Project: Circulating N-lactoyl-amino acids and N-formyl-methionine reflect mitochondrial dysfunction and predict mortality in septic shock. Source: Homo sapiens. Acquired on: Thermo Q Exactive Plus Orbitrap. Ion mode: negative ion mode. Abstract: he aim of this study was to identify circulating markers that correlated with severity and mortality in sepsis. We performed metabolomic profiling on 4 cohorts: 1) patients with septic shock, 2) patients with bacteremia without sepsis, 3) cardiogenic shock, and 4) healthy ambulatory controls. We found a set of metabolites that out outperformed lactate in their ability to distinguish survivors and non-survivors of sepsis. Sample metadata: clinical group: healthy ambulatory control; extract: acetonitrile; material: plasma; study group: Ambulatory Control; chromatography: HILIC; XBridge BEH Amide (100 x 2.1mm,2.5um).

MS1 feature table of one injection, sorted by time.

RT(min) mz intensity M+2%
1.48 212.075 3.8e5 -
1.48 185.155 3.8e5 -
1.48 293.213 3.2e5 -
1.48 329.176 3.2e5 -
1.48 291.125 3.1e5 -
1.48 267.197 2.9e5 -
1.48 419.208 2.5e5 -
1.48 183.103 2.1e5 -
1.48 890.592 1.9e5 -
1.48 232.059 1.9e5 -
1.48 155.874 1.7e5 -
1.48 285.954 1.7e5 -
1.48 445.332 1.5e5 -
1.48 497.218 1.2e5 -
1.48 359.187 9.6e4 -
1.48 125.900 9.3e4 -
1.48 206.997 9.1e4 -
1.48 176.072 8.2e4 -
1.48 323.259 7.2e4 -
1.48 471.348 6.8e4 -
1.48 111.009 6.7e4 -
1.48 99.046 6.2e4 -
1.48 391.021 6.1e4 -
1.48 169.087 6.0e4 -
1.48 257.213 4.9e4 -
1.48 233.155 4.5e4 -
1.49 87.045 5.4e5 -
1.49 142.051 5.4e5 -
1.49 593.479 4.9e5 -
1.49 892.607 4.2e5 24
1.49 826.596 2.1e5 -
1.49 852.613 2.0e5 27
1.49 847.561 2.0e5 -
1.49 149.133 2.0e5 -
1.49 226.068 1.2e5 -
1.49 219.028 1.2e5 -
1.49 93.400 1.1e5 -
1.49 850.597 1.1e5 -
1.49 373.275 8.9e4 -
1.49 407.208 7.1e4 -
1.49 242.986 6.9e4 -
1.49 192.981 6.6e4 -
1.49 287.223 6.5e4 -
1.49 126.020 5.3e4 -
1.49 291.197 5.3e4 -
1.51 241.181 6.0e5 -
1.51 838.561 5.2e5 -
1.51 162.020 4.3e5 -
1.51 331.192 4.0e5 -
1.51 243.197 2.5e5 -
1.51 404.208 2.5e5 -
1.51 309.171 1.6e5 -
1.51 851.595 1.3e5 -
1.51 297.038 1.2e5 -
1.51 849.576 1.2e5 -
1.51 136.017 1.0e5 -
1.51 854.591 8.1e4 -
1.51 265.181 7.2e4 -
1.51 361.202 5.9e4 -
1.51 245.093 5.4e4 -
1.51 152.035 4.9e4 -
1.51 269.140 3.9e4 -
1.53 431.208 6.6e5 -
1.53 595.495 4.8e5 -
1.53 236.106 4.5e5 -
1.53 823.561 3.7e5 -
1.53 136.973 3.1e5 -
1.53 746.513 2.6e5 -
1.53 135.056 2.1e5 -
1.53 825.578 2.0e5 -
1.53 191.108 1.8e5 -
1.53 591.464 1.4e5 -
1.53 772.529 1.2e5 -
1.53 156.013 1.2e5 -
1.53 220.147 1.2e5 -
1.53 371.317 9.0e4 -
1.53 181.124 5.8e4 -
1.53 517.390 5.4e4 -
1.55 162.056 6.5e5 -
1.55 799.561 6.2e5 -
1.55 239.165 4.8e5 -
1.55 163.076 3.9e5 -
1.55 137.016 3.3e5 -
1.55 814.561 3.1e5 -
1.55 722.514 3.0e5 28
1.55 748.528 2.9e5 -
1.55 750.544 2.9e5 -
1.55 762.508 2.6e5 -
1.55 90.734 2.3e5 -
1.55 147.118 2.1e5 -
1.55 827.595 1.8e5 -
1.55 766.539 1.8e5 -
1.55 738.508 1.6e5 -
1.55 774.544 1.2e5 -
1.55 764.522 1.2e5 -
1.55 90.845 1.1e5 -
1.55 519.406 8.3e4 -
1.55 489.323 8.2e4 -
1.55 112.040 7.4e4 -
1.55 803.564 6.1e4 -
1.55 90.010 6.1e4 -
1.55 378.192 6.0e4 -
1.55 132.020 5.7e4 -
1.55 298.120 5.4e4 -
1.55 375.291 5.1e4 -
1.55 567.463 4.6e4 -
1.57 429.301 6.3e5 -
1.57 180.103 4.1e5 -
1.57 173.072 2.0e5 -
1.57 171.012 1.2e5 -
1.57 128.035 1.1e5 -
1.57 425.255 1.1e5 -
1.57 225.125 1.0e5 -
1.57 830.590 1.0e5 -
1.57 342.265 9.5e4 -
1.57 284.223 8.5e4 -
1.57 211.025 7.6e4 -
1.57 152.986 7.0e4 -
1.57 493.390 3.4e4 -
1.59 387.185 4.8e5 -
1.59 246.075 4.7e5 -
1.59 279.614 4.1e5 -
1.59 156.067 2.2e5 -
1.59 698.514 9.8e4 -
1.59 108.022 9.6e4 -
1.59 369.301 7.4e4 -
1.59 102.038 6.7e4 -
1.59 267.091 6.3e4 -
1.59 433.332 5.5e4 -
1.59 217.062 5.5e4 -
1.59 743.545 5.3e4 -
1.59 171.020 4.5e4 -
1.59 123.009 3.5e4 -
1.59 111.045 3.0e4 -
1.61 98.025 7.2e5 -
1.61 280.622 6.7e5 -
1.61 163.040 6.2e5 -
1.61 183.103 5.5e5 -
1.61 509.289 4.8e5 -
1.61 221.082 4.3e5 -
1.61 325.202 4.3e5 -
1.61 155.108 3.9e5 -
1.61 121.102 3.6e5 -
1.61 201.150 3.5e5 -
1.61 507.273 3.2e5 -
1.61 199.098 2.6e5 -
1.61 189.096 2.5e5 -
1.61 537.416 2.2e5 -
1.61 82.954 1.8e5 -
1.61 361.179 1.6e5 -
1.61 311.223 1.5e5 -
1.61 455.248 1.5e5 -
1.61 253.145 1.4e5 -
1.61 194.046 1.4e5 -
1.61 397.156 1.4e5 -
1.61 433.132 1.3e5 -
1.61 209.118 1.1e5 -
1.61 200.072 1.1e5 -
1.61 435.129 1.0e5 -
1.61 127.051 1.0e5 -
1.61 333.208 1.0e5 -
1.61 313.120 9.8e4 -
1.61 313.239 9.5e4 -
1.61 239.997 9.3e4 -
1.61 181.087 8.9e4 -
1.61 315.254 8.7e4 -
1.61 327.218 8.7e4 -
1.61 353.270 8.4e4 -
1.61 413.164 8.2e4 -
1.61 367.286 7.6e4 -
1.61 201.113 7.5e4 -
1.61 137.097 7.2e4 -
1.61 351.254 6.5e4 -
1.61 227.166 5.6e4 -
1.61 195.078 5.5e4 -
1.61 229.181 5.5e4 -
1.61 223.061 5.1e4 -
1.61 792.576 4.9e4 -
1.61 255.114 4.8e4 -
1.61 443.317 4.7e4 -
1.63 761.581 7.1e5 9
1.63 202.051 6.1e5 -
1.63 85.005 6.0e5 -
1.63 759.566 4.7e5 -
1.63 211.134 3.9e5 -
1.63 462.976 3.1e5 -
1.63 464.973 2.9e5 -
1.63 173.118 2.7e5 -
1.63 233.067 1.9e5 -
1.63 138.056 1.9e5 -
1.63 733.551 1.8e5 -
1.63 857.519 1.7e5 -
1.63 199.134 1.6e5 -
1.63 498.290 1.3e5 -
1.63 389.270 1.2e5 -
1.63 461.368 1.1e5 -
1.63 249.008 1.1e5 -
1.63 341.270 1.1e5 -
1.63 466.970 9.3e4 -
1.63 224.971 8.5e4 -
1.63 339.254 7.3e4 -
1.63 134.061 7.0e4 -
1.63 747.566 6.7e4 -
1.63 195.066 6.7e4 -
1.63 219.078 6.5e4 -
1.63 208.976 5.5e4 -
1.63 108.046 5.0e4 -
1.63 425.201 5.0e4 -
1.65 227.202 5.6e5 -
1.65 263.129 3.1e5 -
1.65 211.059 2.1e5 -
1.65 85.030 2.0e5 -
1.65 185.001 1.1e5 -
1.65 424.198 9.9e4 -
1.65 423.240 8.6e4 -
1.65 439.374 8.4e4 -
1.65 125.036 7.9e4 -
1.65 197.082 7.1e4 -
1.65 303.182 6.5e4 -
1.65 207.066 5.3e4 -
1.67 161.024 4.3e5 -
1.67 626.347 3.7e5 -
1.67 538.352 3.2e5 -
1.67 584.358 1.8e5 -
1.67 334.049 1.6e5 -
1.67 652.421 1.5e5 -
1.67 247.083 1.3e5 -
1.67 628.362 1.0e5 -
1.67 222.114 9.7e4 -
1.67 178.051 9.2e4 -
1.67 464.315 8.2e4 -
1.67 819.556 7.0e4 -
1.67 869.675 6.6e4 -
1.67 608.393 5.9e4 -
1.67 426.214 4.9e4 -
1.67 871.690 3.2e4 -
1.69 604.361 3.5e5 -
1.69 585.331 3.3e5 -
1.69 585.354 2.1e5 -
1.69 508.340 1.4e5 -
1.69 605.322 9.0e4 -
1.69 297.125 8.4e4 -
1.69 253.135 7.4e4 -
1.69 462.299 6.0e4 -
1.69 200.093 5.7e4 -
1.69 211.098 5.3e4 -
1.69 510.253 4.7e4 -
1.69 521.336 4.0e4 -
1.71 568.362 5.0e5 -
1.71 583.338 2.0e5 -
1.71 600.331 2.0e5 -
1.71 436.284 1.6e5 -
1.71 506.325 1.4e5 -
1.71 648.389 1.1e5 -
1.71 78.959 7.1e4 -
1.71 551.348 6.7e4 -
1.71 487.329 5.6e4 -
1.71 435.251 5.2e4 -
1.71 528.311 4.9e4 -
1.71 481.282 4.5e4 -
1.71 128.072 4.4e4 -
1.71 499.328 4.0e4 -
1.71 197.516 3.5e4 -
1.73 556.326 6.2e5 -
1.73 524.279 6.1e5 -
1.73 540.331 5.5e5 -
1.73 624.388 3.3e5 -
1.73 581.321 3.0e5 -
1.73 504.309 2.6e5 -
1.73 449.255 2.0e5 -
1.73 564.331 1.3e5 -
1.73 566.384 1.3e5 -
1.73 576.331 1.3e5 -
1.73 177.041 1.3e5 -
1.73 409.237 1.2e5 -
1.73 566.347 1.1e5 -
1.73 636.350 7.4e4 -
1.73 526.294 7.0e4 -
1.73 328.162 6.9e4 -
1.73 138.589 5.9e4 -
1.73 127.015 5.1e4 -
1.73 531.306 4.2e4 -
1.73 110.976 3.7e4 -
1.73 125.900 3.2e4 -
1.75 552.331 5.8e5 -
1.75 478.294 5.2e5 -
1.75 540.366 1.6e5 -
1.75 512.269 9.0e4 -
1.75 535.315 7.9e4 -
1.75 256.628 6.3e4 -
1.75 169.018 4.1e4 -
1.77 161.914 9.5e4 -
1.77 498.263 4.5e4 -
1.77 523.315 3.3e4 -
1.77 129.035 3.3e4 -
1.79 191.056 2.8e5 -
1.79 214.033 7.1e4 -
1.79 261.098 7.0e4 -
1.79 162.940 5.7e4 -
1.79 143.991 2.9e4 -
1.81 452.279 5.0e5 -
1.81 129.092 4.4e5 -
1.81 526.315 2.5e5 -
1.81 129.007 1.9e5 -
1.81 166.015 6.6e4 -
1.81 843.659 4.2e4 -
1.81 198.041 3.4e4 -
1.81 83.014 3.4e4 -
1.83 153.019 2.5e5 -
1.83 263.023 1.7e5 -
1.83 138.020 1.6e5 -
1.83 209.082 1.3e5 -
1.83 462.976 1.1e5 -
1.83 464.973 1.1e5 -
1.83 172.088 7.9e4 -
1.83 132.900 3.6e4 -
1.83 398.124 3.6e4 -
1.83 228.034 3.4e4 -
1.83 498.290 3.1e4 -
1.83 466.970 3.0e4 -
1.85 114.020 6.1e5 -
1.85 134.895 5.3e5 -
1.85 394.056 4.4e5 -
1.85 117.030 3.6e5 -
1.85 136.892 1.5e5 -
1.85 179.058 1.2e5 -
1.85 152.012 8.4e4 -
1.85 216.078 7.5e4 -
1.85 101.981 5.1e4 -
1.85 240.036 3.2e4 -
1.85 474.264 3.0e4 -
1.87 164.035 1.7e5 -
1.87 171.103 1.5e5 -
1.87 331.061 1.3e5 -
1.87 213.044 1.1e5 -
1.87 115.035 5.1e4 -
1.87 154.051 4.9e4 -
1.87 439.374 3.3e4 -
1.87 197.118 3.0e4 -
1.89 130.066 4.6e5 -
1.89 367.037 1.4e5 -
1.89 174.056 8.1e4 -
1.89 133.051 7.6e4 -
1.89 268.998 7.3e4 -
1.89 199.018 6.0e4 -
1.89 249.113 4.8e4 -
1.89 329.115 4.7e4 -
1.89 220.976 3.9e4 -
1.89 243.992 3.7e4 -
1.89 152.035 3.3e4 -
1.89 581.240 3.2e4 -
1.91 222.992 4.7e5 -
1.91 145.087 1.5e5 -
1.91 133.992 8.4e4 -
1.91 171.057 7.9e4 -
1.91 115.045 6.8e4 -
1.91 538.352 5.4e4 -
1.91 134.865 5.1e4 -
1.91 369.034 4.5e4 -
1.91 116.051 4.3e4 -
1.91 155.046 3.2e4 -
1.91 185.155 2.9e4 -
1.93 149.061 3.5e5 -
1.93 205.044 2.2e5 -
1.93 208.062 7.8e4 -
1.93 213.017 7.1e4 -
1.93 168.981 4.2e4 -
1.93 83.037 3.8e4 -
1.93 215.015 3.3e4 -
1.93 197.093 3.3e4 -
1.95 183.066 1.8e5 -
1.95 160.040 1.1e5 -
1.95 197.043 9.4e4 -
1.95 604.327 3.2e4 -
1.95 166.984 3.0e4 -
1.97 94.981 4.4e5 -
1.97 186.077 8.0e4 -
1.97 385.208 7.0e4 -
1.97 167.071 5.5e4 -
1.97 464.314 3.4e4 -
1.97 177.056 3.1e4 -
1.99 227.129 3.0e5 -
1.99 200.129 2.4e5 -
1.99 242.176 2.2e5 -
1.99 179.035 1.8e5 -
1.99 172.958 1.4e5 -
1.99 429.234 1.1e5 -
1.99 183.030 1.0e5 -
1.99 584.357 8.2e4 -
1.99 136.991 6.0e4 -
1.99 271.094 5.7e4 -
1.99 152.072 5.2e4 -
1.99 96.970 4.3e4 -
1.99 171.066 3.5e4 -
1.99 435.252 3.4e4 -
1.99 143.035 3.1e4 -
1.99 222.023 3.0e4 -
1.99 190.051 2.9e4 -
2.01 391.286 2.3e5 -
2.01 610.373 7.3e4 -
